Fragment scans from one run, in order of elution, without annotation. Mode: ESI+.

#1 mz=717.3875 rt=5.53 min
120.082 130
169.132 363
217.124 150
229.158 156
245.115 999
246.114 135
292.121 136
310.140 254
342.178 380
381.194 214
381.220 219
409.216 459
410.212 134
455.276 201
472.295 145
486.265 134
508.274 261
583.339 406

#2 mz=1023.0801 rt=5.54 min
197.122 30
226.117 38
263.136 184
264.144 35
340.158 41
360.114 39
360.191 999
361.195 195
453.245 57
636.331 38
638.346 39
653.355 96
654.361 32
933.542 30

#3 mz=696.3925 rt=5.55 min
120.081 181
169.124 112
200.141 465
228.134 160
245.115 999
246.113 185
308.201 130
342.185 231
409.237 108
427.260 119
455.228 183
455.274 154
472.277 108
583.269 136
583.361 339
584.359 136
638.342 138
638.388 134

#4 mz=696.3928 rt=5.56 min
120.077 94
183.113 68
195.110 67
197.125 65
200.137 482
201.144 74
217.131 67
228.132 103
245.112 999
246.110 149
342.181 195
427.264 67
455.262 142
472.288 74
537.309 77
583.311 220
584.320 83
638.342 90

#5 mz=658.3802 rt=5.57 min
120.076 121
126.055 87
195.109 84
211.145 143
217.139 128
227.098 93
229.152 108
245.113 999
246.123 124
296.188 104
342.179 211
343.195 85
344.194 81
427.271 125
455.273 132
472.285 90
583.323 285
584.318 97

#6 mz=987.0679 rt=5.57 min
229.155 38
245.114 999
246.114 105
342.180 77
355.166 58
356.147 43
373.173 52
455.267 119
472.297 77
555.335 35
583.236 60
583.327 308
584.326 79
638.357 38
751.435 47
827.434 249
828.440 132
829.432 34

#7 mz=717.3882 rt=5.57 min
136.072 218
169.131 178
200.137 297
217.132 232
227.100 280
229.151 567
230.155 161
244.130 196
245.111 999
263.138 192
310.137 164
326.206 168
342.177 178
381.210 281
409.205 237
455.266 186
508.276 256
583.323 512

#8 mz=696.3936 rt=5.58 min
120.079 96
155.116 74
183.109 73
195.111 84
200.137 538
217.133 98
228.133 109
245.112 999
246.115 111
308.194 95
342.180 179
427.269 88
455.262 187
472.289 94
583.322 337
584.325 110
620.341 76
638.350 159

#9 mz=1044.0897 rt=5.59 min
148.059 36
245.111 999
246.114 128
342.181 64
355.160 56
373.169 61
455.265 85
472.287 50
555.326 33
583.323 321
584.325 112
638.349 57
827.429 392
828.433 175
829.433 50
865.477 48
1032.609 72
1033.606 41

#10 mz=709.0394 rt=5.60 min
86.095 77
141.101 118
155.112 157
183.116 100
183.146 183
200.093 75
200.138 999
201.144 89
211.144 146
228.136 96
229.151 174
245.114 393
583.339 83
633.008 299
633.335 294
633.667 229
634.024 111
638.352 101

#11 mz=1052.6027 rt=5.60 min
200.137 63
245.112 999
246.114 91
308.199 68
355.159 53
373.172 76
455.264 61
472.291 56
583.323 295
584.325 80
638.352 53
818.956 49
827.430 429
828.437 179
865.478 56
941.010 156
941.509 184
942.015 94

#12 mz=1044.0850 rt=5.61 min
245.111 999
246.114 108
342.179 84
355.159 73
373.169 53
455.263 85
472.290 57
486.267 43
555.324 32
583.324 298
584.324 107
638.351 65
827.431 316
828.436 148
829.437 38
865.471 44
1032.614 60
1033.622 34

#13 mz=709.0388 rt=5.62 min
141.101 217
155.117 196
183.111 164
183.147 246
200.136 999
201.122 126
211.142 305
228.134 270
229.153 301
230.109 165
245.113 296
308.194 157
365.221 108
454.218 137
632.997 242
633.337 294
633.666 295
638.359 116

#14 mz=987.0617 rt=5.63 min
245.111 999
246.114 104
342.186 78
355.163 63
356.148 67
409.250 44
427.269 47
455.274 84
456.269 50
472.287 57
583.327 304
584.320 109
682.388 41
751.432 58
827.354 52
827.444 203
828.429 75
828.459 77

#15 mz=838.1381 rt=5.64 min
226.118 103
245.113 999
246.115 131
296.198 71
340.162 154
342.181 147
427.269 74
453.246 167
455.264 116
472.292 70
583.325 298
584.329 100
638.350 102
653.366 140
821.424 158
822.431 77
827.438 115
828.438 62

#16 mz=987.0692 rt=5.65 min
245.112 999
246.118 105
308.194 42
314.185 37
342.179 78
355.159 62
356.153 44
373.177 40
455.262 99
456.257 39
472.289 59
555.332 34
583.324 302
584.328 92
638.347 54
751.435 47
827.437 202
828.441 91

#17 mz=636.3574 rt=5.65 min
120.077 406
197.124 266
199.106 820
211.143 390
217.131 421
219.144 479
226.121 298
227.100 676
229.153 410
244.131 287
245.126 330
247.139 561
326.168 262
342.180 537
344.178 999
345.180 286
427.262 324
583.323 265

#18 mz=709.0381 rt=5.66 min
141.100 140
155.117 198
183.111 204
183.146 211
200.137 999
201.135 146
211.144 210
215.137 153
229.154 508
245.113 230
342.182 125
454.226 203
597.282 169
633.008 288
633.327 381
633.662 203
633.996 152
634.334 205

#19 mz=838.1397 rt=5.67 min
226.119 76
245.113 999
246.117 120
340.158 128
342.182 99
453.246 140
455.264 109
472.288 55
583.323 348
584.328 141
636.340 57
638.351 105
653.363 221
654.366 69
821.419 254
822.426 98
827.433 166
828.437 72

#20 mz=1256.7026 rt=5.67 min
245.112 872
246.116 90
342.179 68
355.160 74
373.170 122
453.246 118
455.265 157
583.323 549
584.327 185
635.353 97
638.350 69
653.361 482
654.367 171
827.431 999
828.434 466
829.435 157
926.497 111
1032.620 118

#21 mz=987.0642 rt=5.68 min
229.155 42
245.114 999
246.116 140
342.186 97
355.162 58
373.179 48
455.265 65
456.273 35
472.295 44
555.326 33
583.326 273
584.339 98
585.318 33
751.422 34
827.431 227
828.437 119
829.427 49
984.494 47

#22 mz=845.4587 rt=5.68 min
169.134 64
197.128 61
229.154 78
230.111 65
245.112 855
246.116 135
340.163 132
342.181 105
453.246 102
455.266 74
583.326 268
584.327 99
638.350 58
653.361 135
654.359 63
827.430 90
828.428 90
843.402 999

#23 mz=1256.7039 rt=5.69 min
245.112 868
246.114 115
340.159 85
355.158 77
453.240 105
455.260 118
540.275 81
583.325 560
584.329 125
635.350 100
636.342 80
653.360 434
654.367 155
827.431 999
828.433 441
829.436 138
926.494 76
1032.612 121

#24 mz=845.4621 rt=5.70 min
110.067 60
197.128 68
226.118 94
229.153 160
245.112 997
246.118 114
340.157 154
342.182 134
344.179 69
355.155 92
425.252 63
453.244 101
455.263 105
583.325 250
638.352 72
653.360 105
827.443 93
843.403 999

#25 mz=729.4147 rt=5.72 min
183.108 177
183.145 228
197.126 221
199.104 436
200.136 999
211.141 194
217.133 181
227.099 415
229.114 172
229.151 304
245.122 283
342.179 480
344.179 776
345.182 183
409.242 203
455.264 336
583.318 697
638.344 323

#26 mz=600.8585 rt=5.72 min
110.068 179
127.084 208
155.078 160
183.146 295
215.137 130
217.131 128
223.152 133
229.153 999
230.155 202
245.124 107
251.149 120
279.146 102
348.197 98
383.229 128
392.225 105
399.201 90
433.298 99
461.286 106

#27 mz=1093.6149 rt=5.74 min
199.104 83
227.098 255
229.117 104
247.131 57
344.179 999
345.183 202
346.185 62
455.265 73
472.236 88
472.286 67
583.317 232
584.322 73
638.349 86
926.497 259
927.422 132
927.482 132
928.500 62
1032.616 62

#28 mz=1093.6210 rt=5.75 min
199.106 99
227.100 265
229.114 78
247.126 60
342.176 76
344.179 999
345.185 189
455.262 68
472.241 74
472.285 49
583.321 256
584.325 94
638.351 67
865.482 54
926.498 360
927.505 210
928.498 57
1032.605 62

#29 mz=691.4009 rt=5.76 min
183.148 182
197.128 241
199.108 418
211.145 275
217.138 240
227.100 517
229.116 241
342.184 450
344.180 971
427.271 207
455.268 531
472.294 301
486.270 225
555.332 176
583.324 999
584.325 474
682.398 184
689.347 278

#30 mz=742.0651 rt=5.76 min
86.092 82
141.101 139
155.116 130
183.112 243
183.147 151
195.111 79
200.137 999
201.141 113
211.143 146
228.132 187
325.187 82
344.180 149
634.003 80
666.019 221
666.355 240
666.642 95
666.688 163
667.018 80

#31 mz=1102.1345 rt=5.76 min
200.140 83
227.102 166
308.193 57
344.179 999
345.182 165
455.263 64
472.241 70
583.321 192
584.328 62
638.349 71
865.476 74
926.496 445
927.502 221
928.504 76
990.543 148
991.047 201
991.552 91
1032.612 71

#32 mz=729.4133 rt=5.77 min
183.110 168
199.105 425
200.137 999
217.131 157
227.100 598
228.131 309
229.116 253
245.126 251
308.193 168
342.178 438
344.179 866
345.182 158
427.267 195
455.264 360
472.289 188
583.321 695
584.323 246
638.349 314

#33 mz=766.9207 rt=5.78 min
169.131 376
199.105 179
227.101 369
292.128 134
310.138 328
342.179 177
344.179 771
345.185 142
381.211 542
409.206 999
410.208 193
455.263 260
480.279 230
508.274 833
509.276 232
583.321 736
584.324 246
607.343 223

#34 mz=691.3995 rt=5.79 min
120.079 201
183.145 236
199.106 581
211.142 371
217.132 218
227.102 629
229.115 332
245.122 377
308.194 234
342.180 518
344.179 999
358.211 204
455.263 489
472.291 352
486.272 216
583.320 961
584.322 297
638.342 325

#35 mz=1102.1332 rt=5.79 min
199.107 59
200.137 84
227.101 198
308.195 56
344.179 999
345.182 164
455.260 68
472.238 95
583.321 232
584.322 67
638.349 75
926.497 441
927.499 216
928.500 73
990.545 153
991.046 179
991.550 88
1032.607 60

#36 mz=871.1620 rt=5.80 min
199.106 157
226.117 124
227.101 370
229.117 111
340.161 185
342.180 140
344.180 999
345.182 152
453.243 215
454.241 86
455.263 160
472.291 93
583.323 483
584.324 175
635.349 89
638.351 160
653.360 270
654.365 103

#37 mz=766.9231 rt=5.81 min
169.132 458
197.126 165
199.106 200
227.100 364
292.127 140
310.138 402
342.181 221
344.180 762
381.211 495
409.206 999
410.209 228
455.265 220
480.278 230
508.274 753
509.282 228
583.322 760
584.325 231
607.342 174

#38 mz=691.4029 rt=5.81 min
120.078 303
183.148 203
199.106 618
211.141 232
217.129 239
227.100 727
229.114 287
245.125 347
247.127 210
342.179 476
344.179 775
455.263 594
472.291 318
486.269 181
555.325 169
583.321 999
584.326 289
638.346 233

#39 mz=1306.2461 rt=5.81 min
227.100 162
340.160 76
344.179 999
345.183 155
453.243 102
454.232 72
455.261 79
472.241 150
583.321 362
584.325 135
635.347 87
653.360 412
654.364 132
926.497 884
927.500 489
928.502 143
1025.566 68
1032.610 107

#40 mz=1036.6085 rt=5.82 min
199.107 64
227.101 248
229.115 65
247.127 60
342.180 51
344.179 999
345.181 140
454.227 37
455.262 72
472.237 77
472.289 41
583.322 259
584.323 76
638.349 41
751.440 68
926.499 282
927.499 164
928.500 39

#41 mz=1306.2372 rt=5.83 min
227.102 172
340.160 94
344.180 999
345.183 170
453.245 114
454.233 84
455.266 74
472.238 145
583.325 385
584.327 120
635.348 75
653.360 391
654.365 176
926.499 837
927.500 464
928.501 134
1025.571 90
1032.615 80

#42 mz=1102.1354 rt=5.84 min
227.104 171
229.120 80
245.114 69
308.194 52
344.183 999
345.185 217
455.265 69
472.243 79
583.328 238
584.326 70
865.485 49
926.504 366
927.503 214
928.502 54
990.555 137
991.060 114
991.559 73
1083.565 59

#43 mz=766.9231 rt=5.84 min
169.132 344
197.128 179
227.101 415
229.117 210
245.123 180
247.128 189
310.141 281
342.182 275
344.183 979
381.215 463
409.209 999
410.211 202
455.265 407
480.282 306
508.276 599
583.323 731
584.328 336
607.340 232

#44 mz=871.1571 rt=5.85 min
199.106 206
226.119 141
227.102 373
229.117 147
245.123 116
296.195 108
340.159 191
342.180 187
344.180 999
345.183 198
453.243 216
454.235 120
455.265 213
583.322 514
584.328 157
638.350 135
653.360 277
654.361 114

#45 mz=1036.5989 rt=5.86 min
199.106 82
227.101 211
247.128 54
326.169 45
342.178 48
344.179 999
345.182 171
454.229 71
455.264 88
472.240 76
472.288 48
583.322 247
584.324 68
638.348 50
751.437 63
926.498 273
927.502 150
928.504 48

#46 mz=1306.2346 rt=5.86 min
227.099 130
340.162 82
344.179 999
345.184 141
453.242 95
454.245 76
455.260 99
472.237 149
555.322 71
583.320 251
584.326 108
635.348 75
653.363 326
654.365 125
926.499 743
927.501 443
928.503 154
1032.599 102

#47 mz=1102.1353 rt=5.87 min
227.103 288
245.112 124
337.223 151
344.180 999
345.184 208
358.198 124
365.216 232
583.322 264
594.326 163
609.340 113
638.360 111
926.514 254
927.489 121
1083.565 833
1084.531 376
1084.576 374
1085.523 159
1085.580 151

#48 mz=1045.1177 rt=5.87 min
227.106 333
229.110 69
245.114 126
247.124 84
344.125 112
344.183 999
345.190 212
358.202 65
455.265 93
472.238 90
583.333 200
584.323 69
638.364 77
751.437 79
752.435 66
926.503 317
927.455 66
927.532 150

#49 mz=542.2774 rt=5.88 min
116.068 233
136.073 690
155.083 411
183.147 683
187.105 308
213.085 999
217.132 572
229.155 431
233.139 361
245.128 409
261.124 275
284.161 427
312.156 364
337.223 870
365.213 420
447.220 233
466.229 365
475.216 427

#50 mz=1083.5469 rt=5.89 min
245.113 49
337.219 83
344.177 55
365.215 77
366.219 30
475.215 50
577.295 37
581.345 27
583.324 46
609.342 60
610.338 31
676.371 37
719.338 70
720.338 29
839.430 52
1055.556 76
1056.557 54
1083.550 999

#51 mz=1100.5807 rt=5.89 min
227.102 47
337.218 50
344.178 178
345.179 43
365.219 110
583.320 63
594.323 75
609.336 58
676.357 47
719.337 59
839.432 48
926.492 64
927.496 42
1055.560 55
1083.547 999
1084.551 635
1085.550 211
1086.555 42

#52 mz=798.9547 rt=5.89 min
183.146 376
195.107 232
197.128 251
211.142 553
227.102 377
229.152 417
235.144 216
244.130 241
263.134 506
310.206 276
344.182 868
345.186 298
360.188 999
361.188 260
455.270 285
572.341 218
583.326 553
638.345 212

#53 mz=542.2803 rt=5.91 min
116.068 245
120.077 299
136.073 999
155.082 366
183.149 620
213.087 832
217.131 426
245.127 282
252.135 264
261.132 318
284.160 499
312.157 383
337.222 340
342.178 177
365.217 229
447.223 202
466.224 229
475.209 176

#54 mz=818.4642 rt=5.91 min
183.149 147
199.107 274
217.133 119
227.101 376
229.118 169
229.151 202
245.116 130
310.210 167
342.179 107
344.178 999
345.183 129
409.281 128
427.267 92
455.255 209
583.327 350
584.324 140
710.423 239
711.429 138

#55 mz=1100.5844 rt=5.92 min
183.143 63
227.106 103
245.110 114
337.220 77
344.183 327
365.221 99
475.215 61
577.283 59
583.325 126
609.334 122
677.365 59
719.331 70
839.439 72
926.453 58
1055.560 84
1083.561 999
1084.553 606
1085.567 191

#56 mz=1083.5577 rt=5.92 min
227.103 112
245.117 93
337.220 116
344.180 597
345.194 91
365.215 96
577.300 116
583.327 272
584.325 116
609.343 138
638.349 170
719.341 124
839.442 89
926.491 254
927.501 128
1032.621 148
1033.612 111
1083.557 999

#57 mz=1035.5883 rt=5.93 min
227.100 99
229.155 84
230.113 95
245.112 999
246.116 150
342.175 90
344.184 212
455.260 155
583.322 382
584.324 219
638.350 259
827.428 393
828.431 173
829.436 88
848.453 101
926.502 85
1032.607 259
1033.626 118

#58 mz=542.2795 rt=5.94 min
110.067 173
120.078 172
136.075 443
155.079 315
183.149 422
185.093 167
187.107 219
213.085 999
217.131 466
240.169 162
245.128 313
261.125 151
312.153 814
337.220 321
365.224 248
399.198 179
447.216 235
475.214 415

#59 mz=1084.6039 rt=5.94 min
199.106 112
227.104 300
245.124 125
312.154 101
337.225 225
344.184 999
345.187 141
365.219 249
409.250 117
577.292 143
583.327 365
609.341 215
638.357 220
639.359 107
839.416 107
926.502 362
927.505 160
1032.614 174

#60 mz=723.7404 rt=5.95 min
183.111 191
195.112 233
199.102 232
211.145 192
227.102 445
229.112 180
229.153 553
245.113 195
261.135 185
308.197 221
342.175 283
344.182 999
455.269 267
472.292 211
486.270 181
583.324 823
584.329 252
638.349 293

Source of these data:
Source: Staphylococcus aureus
Acquired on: impact
Medium: CA-MHB
Time: 1.0 h
Strain: LAC
Method: positive polarity, MS2
Project: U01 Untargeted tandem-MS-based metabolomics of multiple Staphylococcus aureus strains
